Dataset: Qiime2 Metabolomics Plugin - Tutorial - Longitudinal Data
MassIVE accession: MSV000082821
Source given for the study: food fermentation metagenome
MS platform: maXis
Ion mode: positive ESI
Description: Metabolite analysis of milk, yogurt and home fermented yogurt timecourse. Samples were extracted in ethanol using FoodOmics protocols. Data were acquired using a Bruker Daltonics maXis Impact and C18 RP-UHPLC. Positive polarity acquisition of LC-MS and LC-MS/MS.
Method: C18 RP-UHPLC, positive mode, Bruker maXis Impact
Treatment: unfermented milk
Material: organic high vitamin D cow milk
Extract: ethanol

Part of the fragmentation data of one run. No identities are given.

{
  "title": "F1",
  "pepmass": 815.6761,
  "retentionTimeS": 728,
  "MZ": [321.238,531.401,559.424,577.476,587.468,615.494,729.577,753.552,813.660,815.672],
  "I": [14,3,4,3,6,3,3,3,13,100]
}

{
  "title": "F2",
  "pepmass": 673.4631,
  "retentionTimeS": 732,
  "MZ": [155.147,349.235,355.285,383.321,405.292,411.352,412.347,433.325,439.375,603.494,605.476,606.479,607.480,670.507],
  "I": [4,3,4,3,5,7,3,6,4,4,100,45,7,5]
}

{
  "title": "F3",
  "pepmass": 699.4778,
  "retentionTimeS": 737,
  "MZ": [253.250,293.208,321.240,349.240,383.308,447.316,593.511,615.504,631.487,632.498,633.497],
  "I": [9,31,37,12,11,11,10,18,100,52,16]
}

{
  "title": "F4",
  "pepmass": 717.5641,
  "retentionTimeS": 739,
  "MZ": [135.002,321.240,601.480,629.519,715.558,717.565],
  "I": [7,5,6,7,8,100]
}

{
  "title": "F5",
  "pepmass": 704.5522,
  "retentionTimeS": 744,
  "MZ": [293.207,294.211,419.277,633.498,701.554,704.553],
  "I": [24,9,15,23,12,100]
}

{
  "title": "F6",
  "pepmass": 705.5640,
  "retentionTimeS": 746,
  "MZ": [293.207,294.207,411.345,412.348,419.274,447.309,615.495,703.550,705.560],
  "I": [11,6,10,5,8,6,8,100,46]
}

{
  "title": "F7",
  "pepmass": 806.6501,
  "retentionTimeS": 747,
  "MZ": [657.511,658.515,806.646],
  "I": [21,5,100]
}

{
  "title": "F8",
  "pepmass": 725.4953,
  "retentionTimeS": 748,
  "MZ": [547.473,569.456,591.493,657.506,658.513,659.516,685.436],
  "I": [5,6,4,100,44,12,6]
}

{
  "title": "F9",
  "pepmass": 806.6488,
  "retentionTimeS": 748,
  "MZ": [173.084,657.508,658.510,659.509,806.648],
  "I": [6,25,13,5,100]
}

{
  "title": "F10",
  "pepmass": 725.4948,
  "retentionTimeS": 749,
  "MZ": [319.222,355.288,429.294,547.473,569.456,591.485,641.510,657.508,658.511,659.513,685.436,725.488],
  "I": [7,6,5,5,5,3,4,100,47,13,7,4]
}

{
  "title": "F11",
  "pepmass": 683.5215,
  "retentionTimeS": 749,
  "MZ": [381.300,383.314,403.290,545.447,573.491,617.512,618.515,681.567,683.524],
  "I": [6,6,4,4,5,14,7,14,100]
}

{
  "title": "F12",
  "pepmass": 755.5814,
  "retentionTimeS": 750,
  "MZ": [184.071,317.207,318.209,439.372,617.512,618.516,684.526,685.533,753.571,755.582],
  "I": [6,12,5,6,12,6,25,8,10,100]
}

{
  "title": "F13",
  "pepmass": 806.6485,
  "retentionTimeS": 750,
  "MZ": [173.989,215.998,657.511,658.508,683.523,803.659,806.648],
  "I": [7,6,42,16,5,5,100]
}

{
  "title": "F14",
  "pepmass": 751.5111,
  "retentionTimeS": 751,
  "MZ": [617.508,618.515,683.522,684.523,685.544],
  "I": [27,5,100,33,10]
}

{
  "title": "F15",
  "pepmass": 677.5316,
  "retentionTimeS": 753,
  "MZ": [155.068,327.256,421.283,523.470,524.467,545.452,551.503,573.491,675.520,677.534],
  "I": [6,9,5,18,5,16,7,10,23,100]
}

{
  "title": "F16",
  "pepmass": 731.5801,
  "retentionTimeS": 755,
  "MZ": [293.211,321.239,322.245,411.353,447.307,475.345,503.366,641.512,728.551,729.571,731.577],
  "I": [4,9,4,5,3,3,5,4,4,54,100]
}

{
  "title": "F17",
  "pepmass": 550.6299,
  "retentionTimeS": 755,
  "MZ": [298.348,550.629],
  "I": [6,100]
}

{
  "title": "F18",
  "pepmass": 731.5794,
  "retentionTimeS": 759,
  "MZ": [184.072,293.208,321.241,322.245,411.349,475.336,476.337,503.368,531.407,559.442,587.456,615.491,729.564,731.579],
  "I": [2,2,12,3,2,5,2,3,2,1,2,4,13,100]
}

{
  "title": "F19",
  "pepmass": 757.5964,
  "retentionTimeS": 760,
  "MZ": [184.072,293.211,321.240,322.246,475.346,476.339,619.494,619.536,641.513,755.578,757.595],
  "I": [7,3,6,2,8,3,3,2,4,19,100]
}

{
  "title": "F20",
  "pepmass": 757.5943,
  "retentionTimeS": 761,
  "MZ": [184.073,293.210,294.205,317.208,321.240,322.243,437.366,475.339,476.343,613.486,641.508,642.519,755.585,757.596],
  "I": [7,4,2,2,11,3,4,9,4,2,6,2,17,100]
}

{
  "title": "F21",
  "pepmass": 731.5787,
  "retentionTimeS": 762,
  "MZ": [293.210,321.240,322.242,411.344,412.353,447.305,475.338,476.344,559.436,587.466,615.495,616.502,729.566,731.580],
  "I": [6,13,3,3,2,1,6,3,1,1,6,3,7,100]
}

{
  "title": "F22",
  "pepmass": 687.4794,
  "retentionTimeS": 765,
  "MZ": [90.979,355.281,391.284,509.459,531.443,617.511,618.513,619.493,620.493,621.495,685.436],
  "I": [3,4,6,4,5,23,9,100,41,9,17]
}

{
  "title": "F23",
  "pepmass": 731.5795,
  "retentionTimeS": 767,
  "MZ": [293.210,321.239,322.243,411.345,412.349,447.307,448.309,475.340,615.498,616.497,643.529,644.528,729.565,731.580],
  "I": [4,14,3,3,1,6,2,4,2,1,4,3,4,100]
}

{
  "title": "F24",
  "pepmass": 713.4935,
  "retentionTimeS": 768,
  "MZ": [355.281,409.328,437.358,535.474,557.452,643.525,644.529,645.507,646.508,647.510,710.533],
  "I": [5,7,5,6,4,46,12,100,44,9,14]
}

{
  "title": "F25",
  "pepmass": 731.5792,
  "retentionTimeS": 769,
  "MZ": [293.210,321.239,322.243,411.348,447.307,448.312,475.338,503.365,559.440,615.498,643.527,644.529,729.563,731.579],
  "I": [3,17,3,3,7,2,3,1,1,3,4,2,4,100]
}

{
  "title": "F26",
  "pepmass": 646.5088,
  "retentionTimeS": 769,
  "MZ": [341.265,355.284,369.294,535.472,536.477,557.451,643.542,644.544,646.510],
  "I": [12,11,13,22,8,8,6,7,100]
}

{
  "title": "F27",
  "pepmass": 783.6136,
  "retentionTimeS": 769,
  "MZ": [146.981,184.072,319.223,320.225,599.496,619.489,644.546,645.506,646.512,723.489,781.595,783.611],
  "I": [6,5,8,5,7,14,5,21,6,6,20,100]
}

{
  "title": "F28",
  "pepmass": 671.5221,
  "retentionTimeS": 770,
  "MZ": [369.301,391.278,407.314,429.289,561.481,562.492,583.467,584.479,671.523],
  "I": [16,12,10,5,13,7,8,5,100]
}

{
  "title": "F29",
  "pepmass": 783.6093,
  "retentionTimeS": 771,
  "MZ": [146.982,184.076,319.222,501.354,599.501,619.492,639.498,645.506,646.502,723.490,724.492,781.596,783.610],
  "I": [5,5,7,5,3,8,4,15,9,4,4,7,100]
}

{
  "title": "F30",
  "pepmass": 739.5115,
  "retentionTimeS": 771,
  "MZ": [391.290,437.366,671.519,672.527,673.524,735.597,736.552,737.553,737.600],
  "I": [5,6,100,40,9,10,16,7,7]
}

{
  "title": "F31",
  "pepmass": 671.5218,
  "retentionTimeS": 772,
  "MZ": [283.266,369.300,391.283,407.314,429.303,561.482,583.469,605.515,669.419,671.522],
  "I": [5,9,7,8,4,10,5,11,5,100]
}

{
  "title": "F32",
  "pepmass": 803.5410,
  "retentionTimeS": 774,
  "MZ": [383.322,647.503,671.524,732.583,733.594,734.597,735.556,736.560,737.560,801.627],
  "I": [7,5,9,10,38,20,100,61,19,11]
}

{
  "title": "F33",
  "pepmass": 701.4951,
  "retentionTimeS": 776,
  "MZ": [211.205,383.313,405.299,411.352,433.323,439.377,631.526,632.525,633.504,634.510,635.516,698.541,699.547],
  "I": [4,6,4,7,7,5,15,7,100,36,8,13,5]
}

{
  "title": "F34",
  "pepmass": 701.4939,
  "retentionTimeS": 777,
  "MZ": [383.316,405.298,411.347,461.358,631.532,632.528,633.509,634.513,635.512,698.538],
  "I": [6,6,6,5,10,6,100,55,12,6]
}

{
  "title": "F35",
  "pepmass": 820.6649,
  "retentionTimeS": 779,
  "MZ": [173.992,210.086,215.994,671.525,816.677,817.694,818.689,820.667],
  "I": [4,5,3,5,5,25,20,100]
}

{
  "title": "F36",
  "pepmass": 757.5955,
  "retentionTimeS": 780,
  "MZ": [184.073,319.224,320.226,321.235,437.365,439.379,473.324,475.341,477.361,633.505,643.529,691.550,755.569,757.593],
  "I": [8,17,3,6,4,6,3,4,3,7,4,3,3,100]
}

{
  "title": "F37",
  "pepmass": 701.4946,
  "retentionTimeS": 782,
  "MZ": [181.083,355.286,377.262,405.303,411.344,412.348,439.380,461.357,489.388,517.422,545.453,633.507,634.510,635.517],
  "I": [2,4,3,3,4,2,6,5,4,2,3,100,49,11]
}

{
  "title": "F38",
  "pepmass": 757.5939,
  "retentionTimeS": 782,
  "MZ": [146.978,184.073,319.224,320.227,321.241,437.357,439.372,501.361,633.505,634.508,641.510,697.477,755.584,757.595],
  "I": [3,41,13,4,4,4,4,3,18,6,5,3,4,100]
}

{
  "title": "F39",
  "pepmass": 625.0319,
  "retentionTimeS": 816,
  "MZ": [393.970,455.986,475.994,477.988,540.005,558.016,622.029,623.032],
  "I": [2,2,3,4,11,4,100,17]
}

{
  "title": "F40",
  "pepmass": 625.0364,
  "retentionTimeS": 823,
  "MZ": [393.970,455.986,475.992,477.989,540.005,558.016,622.029,623.031],
  "I": [3,2,3,5,12,5,100,19]
}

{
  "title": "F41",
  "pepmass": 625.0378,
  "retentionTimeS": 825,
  "MZ": [393.970,455.985,475.994,477.990,540.005,558.017,622.029,623.032],
  "I": [3,2,3,5,11,4,100,19]
}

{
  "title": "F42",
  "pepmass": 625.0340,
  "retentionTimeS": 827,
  "MZ": [393.971,455.987,475.993,477.989,540.005,558.017,622.029,623.031],
  "I": [3,2,2,4,11,4,100,17]
}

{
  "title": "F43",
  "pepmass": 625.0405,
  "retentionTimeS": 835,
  "MZ": [393.971,413.977,455.987,475.993,477.990,540.006,558.016,622.029,623.032],
  "I": [3,2,2,3,5,12,4,100,17]
}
